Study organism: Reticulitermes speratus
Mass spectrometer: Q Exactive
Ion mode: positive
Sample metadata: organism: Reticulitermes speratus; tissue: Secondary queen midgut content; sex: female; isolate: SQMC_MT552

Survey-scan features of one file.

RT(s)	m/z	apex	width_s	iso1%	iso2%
1922	333.9744	4.0e4	50	-	-
1922	344.0345	2.9e4	16	-	-
1922	632.3860	2.5e4	17	-	-
1924	372.8832	3.4e4	45	-	-
1924	243.0425	2.3e4	10	-	-
1924	289.9899	2.2e4	43	-	-
1924	273.0620	2.1e4	114	-	-
1926	309.2035	6.4e4	727	-	-
1926	281.0483	5.5e4	10	-	-
1926	764.5234	5.0e4	8	-	-
1926	854.5763	4.9e4	10	-	-
1926	313.1433	4.1e4	22	-	-
1926	503.1075	4.0e4	10	-	-
1926	866.5758	3.8e4	10	-	-
1926	225.1486	3.2e4	16	-	-
1926	447.3468	3.0e4	28	-	-
1926	702.5080	2.9e4	16	-	-
1926	384.8386	2.5e4	12	-	-
1928	519.1394	1.2e5	11	43	70
1928	766.5239	4.5e4	16	-	-
1928	787.5290	4.0e4	16	-	-
1928	746.5623	3.1e4	32	-	-
1928	504.1083	3.1e4	7	-	-
1928	319.0548	2.9e4	92	-	-
1928	239.1641	2.5e4	41	-	-
1928	345.1310	2.5e4	9	-	-
1928	364.0491	2.5e4	62	-	-
1928	285.1540	2.4e4	15	-	-
1928	279.0324	2.4e4	21	-	-
1928	305.2423	2.2e4	19	-	-
1928	266.1983	2.1e4	53	-	-
1929	725.5575	1.0e5	16	63	-
1929	311.9303	6.3e4	363	-	-
1929	822.5869	4.2e4	22	-	-
1929	294.8671	3.0e4	186	-	-
1929	222.1125	2.8e4	106	-	-
1929	297.0824	2.8e4	76	-	-
1929	392.9940	2.8e4	51	-	-
1929	388.8571	2.5e4	82	-	-
1929	653.4155	2.5e4	43	-	-
1929	254.2116	2.3e4	22	-	-
1929	255.2318	2.2e4	57	-	-
1929	717.5678	2.2e4	14	-	-
1931	252.8821	3.9e4	108	-	-
1931	318.2274	2.6e4	24	-	-
1931	310.8405	2.6e4	98	-	-
1931	310.9776	2.3e4	36	-	-
1933	441.2978	3.2e4	57	-	-
1933	251.0004	2.6e4	81	-	-
1933	422.1030	2.4e4	70	-	-
1933	447.2307	2.2e4	52	-	-
1934	691.5391	2.5e4	16	-	-
1936	679.4549	3.0e4	11	-	-
1936	380.0165	2.4e4	38	-	-
1936	371.9789	2.2e4	31	-	-
1938	658.5268	9.9e4	10	50	-
1938	762.5049	7.9e4	9	50	-
1938	586.4392	7.4e4	8	-	-
1938	784.4888	3.4e4	14	-	-
1940	770.5699	6.6e4	19	56	-
1940	778.4785	4.5e4	9	-	-
1940	662.5317	3.4e4	26	-	-
1940	379.0975	3.0e4	32	-	-
1940	271.9164	2.3e4	51	-	-
1941	368.3886	1.1e5	13	30	-
1941	764.5223	4.9e4	9	-	-
1941	613.1830	3.3e4	134	-	-
1941	700.5721	2.5e4	7	-	-
1943	715.5757	6.3e4	21	-	-
1943	770.5108	5.5e4	14	53	-
1943	304.2655	4.6e4	33	-	-
1943	361.9128	2.3e4	68	-	-
1943	306.8941	2.2e4	68	-	-
1945	754.5363	8.9e4	21	63	-
1945	532.4705	6.7e4	9	33	-
1945	548.4444	6.3e4	11	-	-
1945	830.4944	4.7e4	14	-	-
1945	492.4774	4.4e4	11	-	-
1945	436.3420	4.2e4	11	-	-
1947	814.5213	6.6e4	16	58	-
1947	854.5769	6.0e4	10	-	-
1947	464.4229	3.6e4	110	-	-
1950	675.5442	5.9e4	55	64	-
1950	322.8682	3.9e4	24	-	-
1950	705.4707	2.6e4	22	-	-
1950	280.9347	2.2e4	16	-	-
1952	548.4677	3.5e4	9	-	-
1955	745.5860	5.3e4	29	-	-
1955	712.4897	5.1e4	12	-	-
1955	728.4634	5.0e4	9	-	-
1955	684.4920	3.5e4	30	-	-
1955	343.1646	3.1e4	19	-	-
1959	667.5155	1.3e5	32	44	-
1959	784.5852	9.1e4	22	-	-
1959	304.2657	4.7e4	53	-	-
1959	672.5051	3.9e4	15	-	-
1959	391.2978	2.4e4	18	-	-
1961	683.4884	6.9e4	28	-	-
1961	341.9046	2.4e4	61	-	-
1963	738.5288	3.7e4	10	-	-
1965	700.5726	1.0e5	14	45	-
1965	722.5555	6.3e4	18	38	-
1965	689.4974	3.2e4	33	-	-
1965	254.0313	2.1e4	39	-	-
1967	603.5353	6.6e4	8	-	-
1967	864.5679	3.7e4	10	-	-
1967	571.9053	2.4e4	18	-	-
1969	901.5194	1.3e5	13	52	-
1969	447.3964	6.7e4	101	-	-
1969	907.5276	3.2e4	10	-	-
1969	476.3068	2.7e4	68	-	-
1971	720.5540	1.2e5	23	42	-
1971	534.4887	7.1e4	13	48	-
1971	658.5284	5.4e4	8	-	-
1971	730.5828	2.7e4	13	-	-
1971	512.3309	2.4e4	45	-	-
1971	590.4550	2.4e4	8	-	-
1973	782.5696	1.1e5	19	58	-
1973	544.4575	5.5e4	8	-	-
1973	318.1532	2.8e4	32	-	-
1973	251.0468	2.5e4	96	-	-
1973	452.3222	2.1e4	41	-	-
1975	705.5910	1.3e5	23	54	-
1975	750.4453	3.8e4	11	-	-
1978	728.4627	7.8e4	12	52	-
1978	258.8994	2.7e4	31	-	-
1978	448.3997	2.2e4	53	-	-
1979	719.4505	7.1e4	11	-	-
1979	842.5222	4.4e4	23	-	-
1979	388.3422	2.5e4	108	-	-
1979	657.5333	2.4e4	19	-	-
1979	335.2218	2.3e4	98	-	-
1982	925.5196	6.4e4	11	-	-
1982	638.6089	5.5e4	11	35	-
1982	247.1046	2.6e4	71	-	-
1982	273.0621	2.4e4	89	-	-
1982	384.8386	2.2e4	51	-	-
1984	909.5463	6.4e4	13	-	-
1984	304.2300	4.4e4	67	-	-
1984	848.5394	3.1e4	13	-	-
1984	868.5923	2.3e4	15	-	-
1984	286.9267	2.2e4	40	-	-
1986	595.4907	4.9e4	10	-	-
1986	611.4653	3.1e4	10	-	-
1986	533.8424	2.8e4	75	-	-
1986	338.9075	2.5e4	29	-	-
1986	238.9071	2.3e4	93	-	-
1986	298.8782	2.1e4	54	-	-
1988	632.3866	3.0e4	12	-	-
1988	336.8433	2.5e4	90	-	-
1990	863.5653	8.3e4	9	48	-
1990	923.5037	5.2e4	9	-	-
1990	603.5352	3.8e4	12	49	-
1990	751.5721	3.8e4	22	-	-
1990	373.9009	2.7e4	106	-	-
1990	873.5466	2.5e4	44	-	-
1992	719.5445	5.5e4	46	-	-
1992	687.2019	3.3e4	11	123	-
1992	762.5289	3.1e4	28	-	-
1992	399.9799	2.3e4	16	-	-
1992	638.2706	2.3e4	18	-	-
1994	512.5042	7.5e4	11	35	-
1994	672.5054	2.6e4	7	-	-
1995	830.5668	3.4e4	11	-	-
1995	524.5041	2.6e4	8	-	-
1995	354.1153	2.3e4	25	-	-
1995	441.8884	2.2e4	11	-	-
1998	998.2901	6.9e4	10	76	71
1998	382.8396	2.1e4	20	-	-
2000	718.5413	1.2e5	35	-	-
2000	554.5145	1.1e5	12	-	-
2000	836.6017	9.3e4	12	-	-
2000	378.9779	4.4e4	22	-	-
2000	513.8429	4.0e4	14	-	-
2000	364.9864	3.8e4	26	-	-
2000	377.0186	2.8e4	8	-	-
2002	569.3813	7.2e4	11	-	-
2002	576.4967	6.4e4	11	-	-
2002	789.5771	6.0e4	11	61	-
2002	739.4706	3.8e4	29	-	-
2002	740.4680	3.8e4	32	-	-
2002	285.2061	3.5e4	57	-	-
2002	463.2285	2.2e4	27	-	-
2004	411.7697	8.8e4	17	44	-
2004	585.3555	8.6e4	13	35	-
2004	658.5284	8.6e4	11	-	-
2004	784.5260	7.8e4	13	-	-
2004	890.5291	5.4e4	13	74	-
2004	916.5703	4.0e4	62	-	-
2004	304.1757	3.6e4	16	-	-
2004	422.2902	3.1e4	89	-	-
2004	679.4552	2.8e4	15	-	-
2004	952.4988	2.8e4	9	-	-
2004	306.2636	2.3e4	75	-	-
2006	874.5564	9.5e4	14	52	-
2006	884.5121	7.9e4	10	-	-
2006	943.5594	7.4e4	13	73	-
2006	936.5265	5.0e4	12	-	-
2006	906.4954	4.7e4	10	-	-
2006	883.5116	4.4e4	9	-	-
2006	886.5108	3.9e4	12	62	89
2006	922.4680	3.9e4	18	-	-
2006	321.2061	3.5e4	20	-	-
2006	394.3528	3.4e4	41	-	-
2006	681.5314	2.3e4	26	-	-
2006	325.2921	2.2e4	21	-	-
2006	258.2427	2.1e4	46	-	-
2008	590.5360	7.4e4	8	-	-
2008	784.4902	3.8e4	21	-	-
2008	696.4382	3.7e4	119	-	-
2008	481.4618	3.5e4	8	-	-
2008	864.5253	3.4e4	14	-	-
2008	512.3310	2.4e4	18	-	-
2008	380.9486	2.3e4	78	-	-
2011	659.5501	1.3e5	26	39	-
2011	611.4646	1.1e5	10	40	-
2012	647.5493	8.7e4	19	53	-
2012	251.1852	3.2e4	109	-	-
2014	705.5548	8.0e4	18	37	-
2014	724.5715	5.0e4	16	72	-
2014	237.1120	2.2e4	108	-	-
2014	444.4196	2.2e4	14	-	-
2014	762.5296	2.1e4	16	-	-
2016	754.4788	8.5e4	16	34	-
2016	778.5596	3.2e4	8	-	-
2016	251.1277	2.9e4	155	-	-
2016	813.5450	2.9e4	21	-	-
2016	524.5042	2.7e4	21	-	-
2016	776.4612	2.5e4	10	-	-
2016	427.3927	2.5e4	10	-	-
2018	760.4862	3.0e4	12	-	-
2018	811.5318	2.5e4	41	-	-
2018	387.9521	2.3e4	106	-	-
2020	576.4966	8.7e4	10	42	-
2020	592.4707	8.4e4	12	41	-
2020	726.5052	3.3e4	14	-	-
2020	812.5443	3.0e4	36	-	-
2020	350.8923	2.5e4	14	-	-
2022	751.5727	9.6e4	26	44	-
2022	536.5039	6.3e4	14	-	-
2022	742.4774	2.6e4	11	-	-
2022	441.8882	2.5e4	25	-	-
2024	804.4936	4.3e4	9	-	-
2024	357.2357	3.6e4	61	-	-
2024	385.2199	3.1e4	105	-	-
2024	798.6014	2.3e4	9	-	-
2026	698.5208	8.1e4	9	43	-
2026	505.3813	3.2e4	7	-	-
2026	828.5124	2.5e4	25	-	-
2026	382.8402	2.2e4	14	-	-
2028	719.6067	3.6e4	23	58	-
2028	658.5274	2.5e4	11	-	-
2030	794.5561	1.0e5	14	45	-
2030	510.4520	7.6e4	10	-	-
2030	304.2300	5.4e4	68	-	-
2030	307.2559	2.3e4	58	-	-
2032	718.5750	3.9e4	20	-	-
2034	705.5546	1.1e5	12	55	-
2034	595.4913	4.1e4	8	-	-
2034	548.4683	3.1e4	8	-	-
2034	472.4362	3.0e4	25	-	-
2034	281.0998	2.5e4	122	-	-
2034	489.3979	2.2e4	15	-	-
2034	395.2769	2.2e4	29	-	-
2036	848.4731	1.1e5	12	45	-
2036	855.5067	3.9e4	10	-	-
2036	872.5439	3.5e4	35	-	-
2036	756.5538	3.2e4	14	-	-
2036	477.2236	3.0e4	83	-	-
2036	390.7464	2.4e4	9	-	-
2036	271.9164	2.3e4	43	-	-
2036	391.2980	2.1e4	12	-	-
2038	842.4636	1.1e5	9	-	-
2038	836.6018	9.9e4	14	62	-
2038	864.4473	9.8e4	10	53	-
2038	818.4507	9.1e4	10	34	-
2038	601.5195	7.7e4	9	-	-
2038	841.4593	7.1e4	12	-	-
2038	798.4583	6.9e4	14	-	-
2038	844.4644	5.9e4	9	-	-
2038	923.4961	5.8e4	10	-	-
2038	901.5133	5.3e4	10	-	-
2038	423.7770	3.5e4	26	-	-
2038	854.4899	3.2e4	12	-	-
2038	932.4362	3.2e4	10	-	-
2038	464.4230	2.5e4	24	-	-
2038	816.4626	2.5e4	10	-	-
2038	880.4913	2.5e4	8	-	-
2038	339.9040	2.2e4	45	-	-
2040	768.5537	7.5e4	14	-	-
2040	668.5465	5.9e4	33	47	-
2040	304.2664	5.2e4	74	-	-
2040	888.6423	4.4e4	20	-	-
2040	909.5701	2.7e4	20	-	-
2040	350.3266	2.3e4	45	-	-
2040	906.6074	2.3e4	20	-	-
2040	230.2479	2.3e4	37	-	-
2040	304.1945	2.1e4	26	-	-
2042	769.5590	6.5e4	12	32	-
2042	774.2533	6.0e4	8	142	-
2042	775.2542	5.4e4	8	75	-
2042	810.5275	4.2e4	64	-	-
2042	447.2309	2.2e4	16	-	-
2042	249.1545	2.1e4	133	-	-
2044	735.5733	1.1e5	12	-	-
2044	727.5149	3.3e4	19	-	-
2044	656.5463	2.8e4	39	-	-
2044	256.2633	2.4e4	253	-	-
2046	704.5230	7.4e4	14	-	-
2046	550.6290	5.1e4	16	-	-
2046	380.0166	2.9e4	51	-	-
2046	548.5033	2.4e4	12	-	-
2048	1215.7483	1.0e5	10	87	55
2048	711.5419	5.7e4	25	52	-
2048	778.5606	4.3e4	18	-	-
2048	465.3343	3.8e4	19	-	-
2048	766.5806	3.4e4	10	-	-
2048	377.0185	2.9e4	56	-	-
2050	532.5093	5.6e4	10	46	-
2050	340.0633	2.5e4	71	-	-
2050	224.9562	2.3e4	41	-	-
2052	228.9786	3.6e4	78	-	-
2052	517.4255	3.1e4	55	-	-
2054	609.5069	9.3e4	11	41	-
2054	625.4808	6.2e4	13	43	-
2054	732.5526	4.2e4	9	-	-
2054	366.8661	3.8e4	133	-	-
2054	748.5703	2.7e4	17	-	-
2054	304.1885	2.4e4	21	-	-
2054	226.1801	2.3e4	51	-	-
2054	762.2185	2.2e4	21	-	-
2055	715.4909	7.6e4	27	48	-
2055	726.5884	5.2e4	37	42	-
2055	239.1641	2.1e4	43	-	-
2057	693.5311	5.5e4	29	32	-
2057	551.4079	3.2e4	13	-	-
2057	709.5041	2.7e4	37	-	-
2057	716.6045	2.5e4	11	-	-
2057	235.1903	2.5e4	97	-	-
2057	233.0934	2.4e4	83	-	-
2057	310.9774	2.2e4	120	-	-
2059	810.6017	1.1e5	13	44	-
2059	699.5176	4.4e4	32	-	-
2059	589.5558	3.5e4	10	-	-
2059	705.4706	3.4e4	9	-	-
2059	909.5241	2.8e4	8	-	-
2059	336.8434	2.6e4	30	-	-
2061	887.5402	9.0e4	14	76	-
2061	684.5417	3.9e4	20	-	-
2061	696.5696	3.0e4	29	-	-
2061	237.1120	2.7e4	26	-	-
2061	273.0620	2.1e4	25	-	-
2063	794.5551	9.6e4	10	62	-
2063	800.5445	2.8e4	11	-	-
2063	320.2068	2.3e4	45	-	-
2063	254.0312	2.1e4	28	-	-
2065	414.1731	6.8e4	295	-	-
2065	752.5209	4.4e4	13	-	-
2065	778.5600	3.9e4	8	-	-
2065	756.5520	3.7e4	19	-	-
2065	700.5222	2.3e4	26	-	-
2065	378.0198	2.1e4	62	-	-
2067	768.4935	3.1e4	17	-	-
2067	422.1031	2.8e4	70	-	-
2067	571.2795	2.6e4	19	-	-
2069	766.5811	3.9e4	9	-	-
2071	744.5963	9.6e4	15	56	-
2071	568.5305	7.8e4	15	-	-
2071	590.5124	4.1e4	20	-	-
2071	606.4862	3.7e4	12	-	-
2071	798.6027	3.2e4	20	72	-
2071	258.8994	2.8e4	39	-	-
2071	550.5188	2.4e4	13	-	-
2072	604.5516	6.3e4	16	59	-
2072	354.1153	2.7e4	62	-	-
2072	696.5492	2.4e4	12	-	-
2074	609.5070	1.0e5	14	35	-
2074	625.4806	7.8e4	16	34	-
2074	271.9163	2.5e4	22	-	-
2074	687.2022	2.3e4	28	-	-
2076	577.4232	1.1e5	14	44	-
2076	753.5876	9.0e4	20	45	-
2076	561.4491	7.6e4	10	34	-
2076	692.5230	5.4e4	10	-	-
2076	865.5805	3.1e4	8	-	-
2076	662.5879	2.9e4	24	-	-
2078	887.5629	8.4e4	8	-	-
2078	903.5355	6.7e4	14	-	-
2078	769.5619	4.5e4	26	71	-
2078	750.5874	3.8e4	14	-	-
2078	277.9099	2.7e4	65	-	-
2078	711.5186	2.3e4	12	-	-
2078	719.5710	2.1e4	12	-	-
2081	844.5386	1.2e5	16	68	-
2081	866.5290	6.4e4	12	65	-
2081	912.5260	5.1e4	16	-	-
2081	653.4545	4.7e4	22	-	-
2081	760.8077	4.2e4	8	-	-
2081	859.5121	3.6e4	12	-	-
2081	441.2977	3.3e4	43	-	-
